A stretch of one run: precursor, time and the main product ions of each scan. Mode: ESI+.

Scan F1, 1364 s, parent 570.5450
#ProductMz|Abund
135.1349|10
137.1512|6
149.1674|6
225.2214|49
271.3263|11
272.3208|100
299.2886|47
328.4040|19
496.6035|9
553.4738|6

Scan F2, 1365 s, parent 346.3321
#ProductMz|Abund
81.0353|10
99.1006|6
109.0894|6
111.1276|6
121.0641|19
135.0607|22
149.1530|14
172.1994|6
272.3083|100
328.3264|7

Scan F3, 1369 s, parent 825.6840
#ProductMz|Abund
184.0614|100
765.7595|10
766.7475|34
807.7993|25

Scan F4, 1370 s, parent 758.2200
#ProductMz|Abund
149.0446|36
184.0730|100
221.0840|25
225.0425|18
281.0504|46
299.0611|46
341.0172|33
355.0693|25
359.0276|35
415.0358|31

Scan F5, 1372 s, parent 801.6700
#ProductMz|Abund
184.0715|100
184.9955|15
782.7025|17
783.7273|6

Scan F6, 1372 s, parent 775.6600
#ProductMz|Abund
184.0730|100
185.0766|13
198.0887|25

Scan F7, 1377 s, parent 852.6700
#ProductMz|Abund
184.0576|100
185.0549|17
186.1020|4
792.7074|35
793.6633|36

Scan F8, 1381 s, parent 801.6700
#ProductMz|Abund
184.0918|100
185.0515|14
782.7214|13
783.8129|7

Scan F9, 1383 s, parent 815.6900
#ProductMz|Abund
184.0729|100
185.0765|23
186.0772|7

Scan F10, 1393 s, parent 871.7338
#ProductMz|Abund
633.5396|9
688.6280|100
812.1486|15
812.7959|35
813.8200|12
835.9024|5
836.8654|8
853.2349|7
854.0698|16

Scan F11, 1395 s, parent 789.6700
#ProductMz|Abund
184.0777|100
185.0154|16
770.7274|16
771.7630|7

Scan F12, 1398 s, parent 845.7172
#ProductMz|Abund
184.0723|28
530.1720|25
531.0612|32
607.4099|27
630.7609|27
631.6770|23
815.9642|25
827.6798|64
836.4728|100
837.4151|36

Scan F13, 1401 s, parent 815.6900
#ProductMz|Abund
184.0168|100
185.0364|26
186.0755|8
797.7430|29
806.8610|4
815.6858|5

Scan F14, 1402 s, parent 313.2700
#ProductMz|Abund
81.0994|30
83.1132|24
95.1133|36
97.1286|20
109.1230|37
123.1036|25
125.1060|13
137.1614|15
239.2362|85
257.3226|100

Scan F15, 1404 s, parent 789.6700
#ProductMz|Abund
184.0748|100
185.0670|18
770.7841|15
771.7886|9

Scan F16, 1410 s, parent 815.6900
#ProductMz|Abund
184.0525|100
185.0678|29
186.1018|10
797.8013|31

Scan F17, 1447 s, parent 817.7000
#ProductMz|Abund
184.0661|100
185.0352|25
186.0343|10
671.7568|12
693.7015|25
799.7686|33
817.7032|24

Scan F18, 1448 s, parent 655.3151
#ProductMz|Abund
181.0257|10
283.1090|10
283.2626|7
297.2786|5
313.1194|29
369.1818|45
487.1273|13
543.1897|100
599.2521|87
655.3140|24

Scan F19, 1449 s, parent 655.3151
#ProductMz|Abund
543.2615|9
599.3380|100

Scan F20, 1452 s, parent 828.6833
#ProductMz|Abund
184.0663|100
768.8134|11
769.7728|5
798.5048|27
799.4808|20
810.0334|5
810.8362|8
811.6072|5

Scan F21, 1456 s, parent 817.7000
#ProductMz|Abund
184.0661|100
185.0851|26
186.0936|10
798.8666|4
799.8250|27

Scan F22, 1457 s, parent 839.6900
#ProductMz|Abund
146.9818|9
654.6152|11
655.6184|53
656.6224|75
779.6115|53
780.6138|100
839.6889|25

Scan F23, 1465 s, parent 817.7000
#ProductMz|Abund
184.0892|100
185.0349|24
186.0019|9
799.7388|28
817.7098|33

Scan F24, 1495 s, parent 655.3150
#ProductMz|Abund
181.0259|7
283.1093|9
313.1197|23
369.1821|41
487.1279|11
543.1901|95
599.2526|100
655.3148|32

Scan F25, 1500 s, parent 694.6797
#ProductMz|Abund
309.2649|39
310.1303|5
311.3132|43
618.6738|8
634.4232|12
635.4419|4
636.5930|20
658.8743|10
676.6529|100
677.6469|23

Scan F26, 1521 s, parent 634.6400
#ProductMz|Abund
252.2686|11
253.2719|12
264.2684|78
265.2715|100
266.2762|26
282.2788|19
283.2823|23
284.2847|6
368.3883|9
616.6369|17

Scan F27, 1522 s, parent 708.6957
#ProductMz|Abund
411.4466|8
632.7379|64
648.7419|12
650.1608|7
650.8937|97
662.9233|17
663.6297|54
673.6263|9
690.6516|100
691.6272|26

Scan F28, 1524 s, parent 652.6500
#ProductMz|Abund
133.0858|6
280.2991|7
282.3145|7
297.2784|23
298.3097|18
309.2784|9
311.2939|25
316.3212|6
354.3731|9
634.6484|100

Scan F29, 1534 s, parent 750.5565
#ProductMz|Abund
432.4140|92
493.3936|16
625.6235|14
626.7479|29
689.7607|23
690.7390|44
714.1968|15
731.7542|43
732.7234|100
733.5812|29

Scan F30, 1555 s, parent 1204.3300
#ProductMz|Abund
281.1125|54
341.0372|35
342.0363|27
355.0860|79
356.1371|24
429.1196|100
430.1450|49
431.1221|51
503.2004|45
504.2057|29

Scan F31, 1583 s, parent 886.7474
#ProductMz|Abund
575.6188|100
613.5697|5
851.9178|6
869.2499|12
869.9097|58

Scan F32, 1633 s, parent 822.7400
#ProductMz|Abund
521.5144|32
522.5002|97
523.5065|100
548.5658|53
549.5289|77
550.5079|64
551.5223|73
576.5688|43
577.5898|59
805.8174|55

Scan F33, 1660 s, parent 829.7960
#ProductMz|Abund
523.6316|37
524.5180|21
570.6997|100
571.4459|60
812.8482|5
813.8130|4

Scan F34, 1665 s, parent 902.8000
#ProductMz|Abund
601.6952|38
602.6595|100
603.6108|56
604.5938|38
605.5873|18
866.9241|5
867.8867|5
884.9244|48
885.8890|45

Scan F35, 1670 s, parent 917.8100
#ProductMz|Abund
441.5168|31
577.6701|87
578.6688|60
587.5284|39
599.5731|31
611.9158|35
613.7832|51
647.6872|100
661.1573|46
900.1176|61

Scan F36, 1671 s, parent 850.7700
#ProductMz|Abund
550.5878|20
551.5751|41
552.5784|68
553.5798|66
575.5997|24
576.6126|82
577.5925|100
578.5769|13
579.6544|13
833.9286|16

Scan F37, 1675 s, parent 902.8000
#ProductMz|Abund
600.5670|17
601.5692|26
602.5867|48
603.5746|44
604.5692|34
605.5602|27
628.6099|9
867.8331|12
884.8233|44
885.8404|100

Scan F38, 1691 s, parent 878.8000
#ProductMz|Abund
577.7064|42
578.6231|100
579.5228|52
603.6945|20
604.6454|59
605.5919|32
860.9044|13
861.9109|14

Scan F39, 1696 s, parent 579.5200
#ProductMz|Abund
239.2461|54
240.2608|41
248.2756|22
265.3098|100
266.2876|99
313.2564|16
314.3232|17
321.3383|13
322.3190|18
504.5234|19

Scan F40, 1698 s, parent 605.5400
#ProductMz|Abund
266.3048|100
267.2981|15
320.3472|10
321.3458|23
322.3425|21
339.4062|21
340.3708|28
341.3673|10
530.6091|33
548.6057|9

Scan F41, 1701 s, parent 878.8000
#ProductMz|Abund
576.6752|13
577.6340|39
578.6478|100
579.6108|98
580.6122|16
581.6289|14
603.6293|18
604.6391|65
605.6407|65
861.9380|26

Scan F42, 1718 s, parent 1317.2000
#ProductMz|Abund
1011.3442|22
1066.8849|30
1117.2233|28
1231.3881|26
1258.1757|38
1259.0940|26
1260.4015|29
1269.2188|33
1299.3761|100
1300.1560|74

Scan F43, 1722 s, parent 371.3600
#ProductMz|Abund
190.2020|38
216.1986|42
243.2129|43
244.2513|100
245.2625|38
258.2860|56
259.3000|47
260.2746|54
274.2895|39
288.3242|43

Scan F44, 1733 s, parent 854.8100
#ProductMz|Abund
95.0851|5
239.2365|6
240.2406|6
551.5031|15
552.5063|47
553.5090|47
579.5332|23
580.5374|77
581.5400|100

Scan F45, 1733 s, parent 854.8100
#ProductMz|Abund
551.5841|18
552.6213|54
553.6161|56
579.7079|25
580.6587|87
581.6534|100

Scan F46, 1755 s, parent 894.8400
#ProductMz|Abund
579.5909|27
591.6385|24
592.6070|70
593.6166|100
594.6461|81
595.6108|72
606.6453|64
607.6298|66
620.6445|32
621.6631|38

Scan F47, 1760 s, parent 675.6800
#ProductMz|Abund
305.3127|88
306.2655|100
307.2744|36
369.4138|4
370.3975|5
675.6844|29

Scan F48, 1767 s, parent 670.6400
#ProductMz|Abund
283.2467|40
284.2534|22
303.2904|35
370.4128|30
371.3815|32
610.4025|20
634.5885|25
635.4923|26
652.5961|100
653.5842|48

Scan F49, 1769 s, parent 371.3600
#ProductMz|Abund
162.1116|44
216.1910|45
234.2545|45
244.2434|100
245.2382|44
258.2661|61
259.2676|44
260.2639|61
274.2989|46
288.2912|50

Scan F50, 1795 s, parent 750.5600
#ProductMz|Abund
102.1273|30
269.2499|33
283.2628|85
471.4654|29
580.1798|30
611.3522|39
689.5240|42
690.5391|57
732.7574|68
750.5488|100

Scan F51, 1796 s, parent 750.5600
#ProductMz|Abund
626.6737|22
676.6078|16
689.6613|34
690.5665|47
692.4464|28
714.1180|27
715.5402|22
731.6816|21
732.7012|100
733.5781|32

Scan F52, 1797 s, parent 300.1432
#ProductMz|Abund
199.1351|45
200.1468|14
240.1699|20
242.1050|14
254.2224|14
258.1252|10
264.2485|12
272.2478|13
282.2170|100
283.1448|100

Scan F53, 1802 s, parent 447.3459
#ProductMz|Abund
85.0981|34
86.1054|11
141.1072|89
142.0972|50
289.2372|56
290.1438|100
307.1763|18
308.1865|38
430.3171|26
431.2097|22

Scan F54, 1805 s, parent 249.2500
#ProductMz|Abund
118.1446|28
132.1232|100
231.1366|10

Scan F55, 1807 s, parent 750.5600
#ProductMz|Abund
102.1277|35
255.2339|44
256.8755|29
283.2639|86
308.9240|29
339.1913|32
404.1411|30
689.5375|63
690.5156|51
732.7627|100

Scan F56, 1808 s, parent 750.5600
#ProductMz|Abund
479.4090|15
629.2867|13
662.7196|17
665.3451|36
689.4311|24
690.5197|67
692.3907|32
731.9537|50
732.7756|100
733.7251|42

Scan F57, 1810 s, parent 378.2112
#ProductMz|Abund
95.0852|72
99.0437|64
109.1008|57
117.0497|44
123.0809|58
141.0907|58
148.8916|56
319.1874|41
360.2098|73
360.2772|100

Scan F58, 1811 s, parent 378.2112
#ProductMz|Abund
99.1278|15
123.1622|15
141.1390|13
248.1782|12
289.3233|15
318.1799|37
319.2408|22
359.3320|18
360.2958|100
361.2491|44

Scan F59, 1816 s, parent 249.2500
#ProductMz|Abund
132.1270|100
231.1683|11

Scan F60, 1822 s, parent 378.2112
#ProductMz|Abund
99.0439|52
113.0601|41
123.0796|40
199.1338|50
319.1815|75
359.2546|52
360.1147|68
360.1960|56
360.2551|97
360.2895|100

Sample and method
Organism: Homo sapiens
MS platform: LTQ Velos ETD
Study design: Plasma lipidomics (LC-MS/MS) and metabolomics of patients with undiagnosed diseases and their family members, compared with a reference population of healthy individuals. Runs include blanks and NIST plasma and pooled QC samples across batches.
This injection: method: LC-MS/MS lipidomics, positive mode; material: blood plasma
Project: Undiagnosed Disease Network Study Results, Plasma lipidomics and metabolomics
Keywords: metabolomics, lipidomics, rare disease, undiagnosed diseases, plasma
